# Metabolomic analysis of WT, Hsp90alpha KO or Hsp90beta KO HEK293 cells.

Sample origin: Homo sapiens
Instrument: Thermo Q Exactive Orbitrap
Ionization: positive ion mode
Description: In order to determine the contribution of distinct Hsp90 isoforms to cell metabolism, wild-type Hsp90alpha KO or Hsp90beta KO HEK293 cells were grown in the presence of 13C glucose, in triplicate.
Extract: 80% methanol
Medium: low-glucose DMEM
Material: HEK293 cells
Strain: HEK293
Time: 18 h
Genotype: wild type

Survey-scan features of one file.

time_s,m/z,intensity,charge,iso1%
436,190.014,6.0e4,-,-
436,334.054,5.2e4,-,-
436,258.068,3.9e4,-,-
438,236.050,6.1e4,-,-
438,168.063,5.1e4,-,-
438,247.004,3.1e4,-,-
439,128.954,1.5e5,-,-
439,175.108,6.3e4,-,-
439,179.994,3.5e4,-,-
439,318.077,3.2e4,-,-
440,146.019,5.3e4,-,-
440,374.138,4.5e4,-,-
440,396.120,4.1e4,-,-
442,156.065,6.1e4,-,-
442,226.048,3.6e4,-,-
442,325.047,3.5e4,-,-
443,303.065,1.3e5,-,-
443,170.117,1.2e5,-,-
443,196.058,7.6e4,-,-
443,174.076,6.0e4,-,-
443,287.087,4.6e4,-,-
443,265.034,2.9e4,-,-
443,227.029,2.6e4,-,-
443,136.021,2.5e4,-,-
444,214.064,7.5e4,-,-
444,150.049,5.5e4,-,-
444,140.969,4.8e4,-,-
444,222.112,3.6e4,-,-
444,284.070,3.3e4,-,-
444,366.073,3.0e4,-,-
444,382.108,3.0e4,-,-
444,309.069,2.7e4,-,-
445,282.164,8.9e4,-,-
445,360.126,5.8e4,-,-
445,276.144,5.6e4,-,-
445,200.996,4.5e4,-,-
445,127.050,3.7e4,-,-
445,260.053,3.5e4,-,-
445,222.097,3.3e4,-,-
445,469.115,3.1e4,-,-
445,112.076,3.0e4,-,-
445,344.091,2.9e4,-,-
445,347.109,2.6e4,-,-
447,159.092,3.6e5,-,-
447,244.079,2.5e5,-,-
447,350.120,1.9e5,1,18
447,144.081,1.6e5,-,-
447,170.060,1.2e5,-,-
447,132.081,1.1e5,-,-
447,206.094,7.5e4,-,-
447,266.074,6.8e4,-,-
447,378.123,5.7e4,-,-
447,447.133,5.2e4,-,-
447,235.080,4.4e4,-,-
447,618.166,3.8e4,-,-
447,152.082,3.8e4,-,-
447,333.155,3.7e4,-,-
447,371.192,3.4e4,-,-
447,169.133,3.1e4,-,-
447,372.102,3.0e4,-,-
447,199.180,2.7e4,-,-
447,325.097,2.7e4,-,-
447,189.067,2.6e4,-,-
448,328.139,2.6e5,-,-
448,150.051,2.5e5,-,-
448,420.093,6.6e4,-,-
448,130.065,5.8e4,-,-
448,596.185,5.2e4,-,-
448,409.187,4.2e4,-,-
448,244.092,3.9e4,-,-
448,372.114,2.9e4,-,-
448,422.213,2.9e4,-,-
448,269.124,2.7e4,-,-
448,329.159,2.6e4,-,-
448,234.133,2.6e4,-,-
448,230.045,2.6e4,-,-
449,146.060,2.8e5,1,12
449,227.079,2.7e5,1,13
449,392.095,2.5e5,1,16
449,270.058,1.8e5,-,-
449,414.076,1.4e5,1,20
449,250.051,9.5e4,-,-
449,213.123,9.4e4,-,-
449,525.168,6.5e4,-,-
449,207.078,5.4e4,-,-
449,398.099,4.6e4,-,-
449,376.117,4.5e4,-,-
449,160.076,3.9e4,-,-
449,143.073,3.7e4,-,-
449,204.087,3.6e4,-,-
449,475.132,3.5e4,-,-
449,547.150,3.1e4,-,-
449,250.099,3.0e4,-,-
449,640.147,2.7e4,-,-
449,106.086,2.6e4,-,-
449,580.207,2.6e4,-,-
449,171.941,2.6e4,-,-
450,204.134,1.2e5,-,-
450,243.053,1.1e5,-,-
450,541.146,9.0e4,-,-
